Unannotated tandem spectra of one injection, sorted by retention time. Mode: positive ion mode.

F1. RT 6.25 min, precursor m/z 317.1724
strong (>30%): 317.1723
medium (5-30%): 149.0578 292.9265
weak (<5%): 201.0595 205.0435 260.9062 268.8973 275.0795 280.2799 292.6835

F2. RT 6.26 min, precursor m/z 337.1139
strong (>30%): 125.0141 337.1122
medium (5-30%): 127.0095 223.9082 268.1029 290.8943 293.9788 312.9275 315.0830 317.9361

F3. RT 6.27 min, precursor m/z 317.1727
strong (>30%): 149.0582 317.1692
medium (5-30%): 95.0851 135.1615 140.9571 241.9388 251.8656 282.0233 283.9614 310.8623

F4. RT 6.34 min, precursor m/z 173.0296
strong (>30%): 150.0133
medium (5-30%): 84.9580 98.9987 122.0189 132.0093 133.9251 156.0310 165.0038 168.0215 173.0300

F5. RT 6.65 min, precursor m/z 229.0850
strong (>30%): 229.0831
medium (5-30%): 119.9711 171.0481 175.0370 185.0578 213.0530 214.0632 215.0663
weak (<5%): 108.8896 173.7988

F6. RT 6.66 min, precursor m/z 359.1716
strong (>30%): 359.1766
medium (5-30%): 156.0386 262.9205 267.0925 278.0819 288.9183 311.0680 313.0580 330.3846 338.9271

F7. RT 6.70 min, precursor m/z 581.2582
strong (>30%): 581.2551
medium (5-30%): 352.8624 390.8304 433.0303 450.1422 452.8560 457.8614 464.8056 490.3477 550.0050

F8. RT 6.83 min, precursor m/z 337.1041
strong (>30%): 337.1028
medium (5-30%): 260.9673 263.1478 274.8954 294.9232 297.9221 300.8941 304.9032 306.8818 335.2549

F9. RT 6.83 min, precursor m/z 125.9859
strong (>30%): 84.9588
medium (5-30%): 125.9879

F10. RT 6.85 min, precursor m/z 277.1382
strong (>30%): 156.0352 277.1378
medium (5-30%): 130.9967 149.0117 229.9999 234.9487
weak (<5%): 137.1327 158.9887 191.0208 275.2875

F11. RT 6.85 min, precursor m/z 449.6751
strong (>30%): 130.0489 449.6759
medium (5-30%): 84.0443 252.0997 335.8925 337.8760 412.1618 430.1216 447.2222 447.3095

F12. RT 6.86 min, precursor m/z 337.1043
strong (>30%): 337.1073
medium (5-30%): 156.0325 205.1158 217.0701 294.9158 294.9577 296.1448 308.9029 312.0061 335.2544

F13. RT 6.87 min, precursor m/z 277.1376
strong (>30%): 277.1367
medium (5-30%): 131.0001 156.0352 234.9489
weak (<5%): 98.9717 149.0105 167.0274 177.0099 189.0051 229.9996

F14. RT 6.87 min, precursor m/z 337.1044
strong (>30%): 337.1031
medium (5-30%): 221.0847 236.8599 292.0639 295.8827 304.8773 309.8977 313.0579 313.2069 327.0031

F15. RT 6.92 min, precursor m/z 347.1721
strong (>30%): 347.1690
medium (5-30%): 113.1298 156.0338 166.0202 177.0210 178.8900 200.0448 223.7411 250.0419 253.8663

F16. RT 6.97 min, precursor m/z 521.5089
strong (>30%): 184.0736 507.4970
medium (5-30%): 104.1060 133.0886 147.1273 337.2725 375.3533 375.8209 498.5074 502.3414

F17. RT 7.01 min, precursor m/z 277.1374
strong (>30%): 277.1386
medium (5-30%): 131.0005 156.0336 191.0215 196.1121 229.9924 234.9492 253.0118 256.3056 257.9650

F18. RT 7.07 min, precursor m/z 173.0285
strong (>30%): 150.0137
medium (5-30%): 84.9597 122.0143 130.0054 132.0031 143.9845 162.0048 166.9612
weak (<5%): 88.0478

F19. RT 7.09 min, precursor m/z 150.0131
strong (>30%): 128.0180 150.0132
medium (5-30%): 113.0981 126.9677

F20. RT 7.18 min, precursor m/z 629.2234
strong (>30%): 541.2087 569.1988 629.2271
medium (5-30%): 453.1555 542.2216 570.2098 571.2097 572.1931 573.2261 597.1912

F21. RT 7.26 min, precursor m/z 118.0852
strong (>30%): 118.0856
medium (5-30%): 117.8546 118.0329 118.1234

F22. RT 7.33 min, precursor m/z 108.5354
strong (>30%): 98.5105
medium (5-30%): 87.0044 96.0100 103.9966

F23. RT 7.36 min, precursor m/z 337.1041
strong (>30%): 337.1024
medium (5-30%): 223.9086 259.0865 260.9126 277.2073 279.9152 285.1654 291.9385 297.0754 330.9200

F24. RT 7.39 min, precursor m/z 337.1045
strong (>30%): 337.1021
medium (5-30%): 210.0736 246.9901 272.8770 273.8507 299.8986 300.0924 308.9070 324.9247 328.7895

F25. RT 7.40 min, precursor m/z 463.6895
strong (>30%): 130.0482 463.6912
medium (5-30%): 84.0424 268.9526 273.0989 282.1088 285.1017 368.8838 426.1780 426.9577

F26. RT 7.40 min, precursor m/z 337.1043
strong (>30%): 337.1034
medium (5-30%): 133.1017 242.9039 250.9460 276.9188 281.0741 283.8907 300.9073 307.8974 309.9153

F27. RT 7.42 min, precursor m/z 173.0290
strong (>30%): 150.0143
medium (5-30%): 74.9738 125.9858 130.9696 131.9291 132.0036 142.9886 149.0256 149.9673 170.9635

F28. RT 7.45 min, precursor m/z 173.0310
strong (>30%): 150.0139
medium (5-30%): 84.9584 122.0172 125.9877 132.0083 168.0222 170.0444
weak (<5%): 157.0640

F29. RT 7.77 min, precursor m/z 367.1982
strong (>30%): 367.2031
medium (5-30%): 87.0463 98.9847 124.9362 142.9464 269.9219 275.1543 295.8834 302.0947 336.8813

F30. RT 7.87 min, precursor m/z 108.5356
strong (>30%): 87.0037 96.0095 106.0371
medium (5-30%): 90.9514

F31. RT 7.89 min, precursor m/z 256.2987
strong (>30%): 160.0966 203.8828 205.0560 220.1454 221.9412 229.0495 231.9340 234.9394 252.9507 256.2961

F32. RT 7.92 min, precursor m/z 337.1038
strong (>30%): 337.1035
medium (5-30%): 98.9838 253.9923 272.8853 284.9429 285.2301 294.9221 306.9044 308.9051 326.9625

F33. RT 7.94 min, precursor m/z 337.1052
strong (>30%): 337.1041
medium (5-30%): 137.0603 268.8709 283.7313 292.0685 299.9151 308.9389 316.2200 326.0207 335.2410

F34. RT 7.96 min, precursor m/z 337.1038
strong (>30%): 337.1021
medium (5-30%): 85.1015 169.0082 222.9408 275.0117 290.8917 296.8725 310.9084 316.9418 329.8909

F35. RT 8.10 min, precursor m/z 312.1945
strong (>30%): 176.0695
medium (5-30%): 149.0612 176.0342 220.1334 232.9412 251.9089 258.9377 280.7022 297.2079 299.1037

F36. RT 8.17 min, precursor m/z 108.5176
strong (>30%): 77.9991 82.9979 87.0023 92.0005 96.0074 104.0363 105.0175
medium (5-30%): 99.9477

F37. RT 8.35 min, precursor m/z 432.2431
strong (>30%): 432.2473
medium (5-30%): 95.0882 313.0753 335.1949 360.8684 368.7898 381.2091 385.1911 385.8535 411.1656

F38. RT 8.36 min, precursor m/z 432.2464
strong (>30%): 432.2436
medium (5-30%): 81.0701 197.0146 293.1367 317.1827 367.1779 385.1914 394.0994 408.1362 409.2811

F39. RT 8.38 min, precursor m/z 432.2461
strong (>30%): 432.2487
medium (5-30%): 97.9918 127.0377 136.0143 269.1033 287.1140 331.1429 367.1767 385.1894 395.3891

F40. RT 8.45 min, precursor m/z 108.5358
strong (>30%): 87.0034 94.9933 96.0089 100.0153

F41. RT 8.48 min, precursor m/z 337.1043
strong (>30%): 337.1070
medium (5-30%): 196.8880 261.0230 270.9323 276.8689 281.8893 282.9023 300.2894 301.9046 330.9140

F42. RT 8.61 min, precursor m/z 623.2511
strong (>30%): 623.2561
medium (5-30%): 432.3230 456.8264 458.8187 487.2083 489.2274 501.2228 545.2272 605.2308 606.2382

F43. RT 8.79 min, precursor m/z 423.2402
strong (>30%): 405.2323 414.2332
medium (5-30%): 121.1005 177.1106 276.1278 293.0552 351.1734 366.9376 383.1432 405.7270

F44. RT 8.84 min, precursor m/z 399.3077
strong (>30%): 399.3079
medium (5-30%): 290.8940 292.9041 296.2747 311.9235 320.1063 370.2819 370.8413 375.0493 375.8509

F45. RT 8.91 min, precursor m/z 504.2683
strong (>30%): 269.1048 504.2644
medium (5-30%): 156.9917 285.1008 317.1761 335.1864 404.0769 455.2269 455.7328 456.2606

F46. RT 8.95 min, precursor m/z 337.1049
strong (>30%): 317.1746 337.1046
medium (5-30%): 204.0213 243.0651 266.1990 296.9088 300.9048 303.1846 308.9172 335.2114

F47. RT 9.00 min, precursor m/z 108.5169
strong (>30%): 87.0052
medium (5-30%): 88.0010 96.0124

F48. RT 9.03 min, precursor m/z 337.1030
strong (>30%): 337.1040
medium (5-30%): 243.0676 247.0845 248.9074 275.0181 280.8947 304.3751 308.9115 326.9202 335.2533

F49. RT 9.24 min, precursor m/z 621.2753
strong (>30%): 371.8477 420.1982 433.1969 448.2327 467.8329 468.8106 521.2614 547.2367 577.2823 593.2794

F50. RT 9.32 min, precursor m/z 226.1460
strong (>30%): 130.9992 149.0126 167.0220 203.1349 212.1340
medium (5-30%): 98.9752 109.0983 112.9924 195.1224 204.9665

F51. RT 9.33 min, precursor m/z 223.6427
strong (>30%): 131.0026 167.0213 203.1307 212.1354
medium (5-30%): 92.9845 95.0835 119.9614 149.0119 194.7954 199.9942

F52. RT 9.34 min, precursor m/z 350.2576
strong (>30%): 350.2593
medium (5-30%): 111.1149 149.0108 231.1463 239.2394 295.1920 313.2736 313.2950 331.2116 331.2781

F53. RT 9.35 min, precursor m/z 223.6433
strong (>30%): 130.9993 149.0139 203.1313 212.1322
medium (5-30%): 90.9763 167.0230 177.9566 187.0434 194.9888 217.9513

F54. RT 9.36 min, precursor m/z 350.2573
strong (>30%): 350.2576
medium (5-30%): 92.0328 239.2426 245.0719 262.9208 309.0058 313.2777 326.1686 331.2136 331.2786

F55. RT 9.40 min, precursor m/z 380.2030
strong (>30%): 299.1190 380.2033
medium (5-30%): 191.0628 207.0779 261.2171 281.0995 300.1185 308.9076 326.9206 368.8792

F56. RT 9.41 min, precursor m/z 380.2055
strong (>30%): 299.1177 380.2051
medium (5-30%): 118.0218 159.1177 197.0046 281.1070 281.1819 300.1201 317.1834 335.1906

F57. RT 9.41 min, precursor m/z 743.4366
strong (>30%): 743.4322
medium (5-30%): 519.2926
weak (<5%): 305.2691 466.2114 467.4880 475.2426 525.5376 584.7931 640.2117 704.7323

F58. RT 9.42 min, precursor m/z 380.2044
strong (>30%): 299.1169 380.2050
medium (5-30%): 149.0328 199.0576 263.0952 281.1045 303.3689 317.1852 326.8868 335.1907

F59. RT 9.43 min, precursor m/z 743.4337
strong (>30%): 743.4355
medium (5-30%): 190.1323 465.2106 691.8032 740.4288
weak (<5%): 466.2216 471.2086 519.2827 567.8447 741.2039

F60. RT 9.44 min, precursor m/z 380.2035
strong (>30%): 299.1126 380.2046
medium (5-30%): 116.9846 281.1076 291.8953 298.8972 303.8914 311.6925 322.3633 335.1840

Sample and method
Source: Citrus sinensis
Acquired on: maXis 4G
Preparation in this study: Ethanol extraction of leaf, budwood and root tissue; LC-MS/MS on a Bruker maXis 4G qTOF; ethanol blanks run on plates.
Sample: strain: Hamlin scion; material: Leaf; extract: ethanol; genotype: rootstock Swingle; health: Sick; disease rating: 3.5; setting: orchard grove
Project: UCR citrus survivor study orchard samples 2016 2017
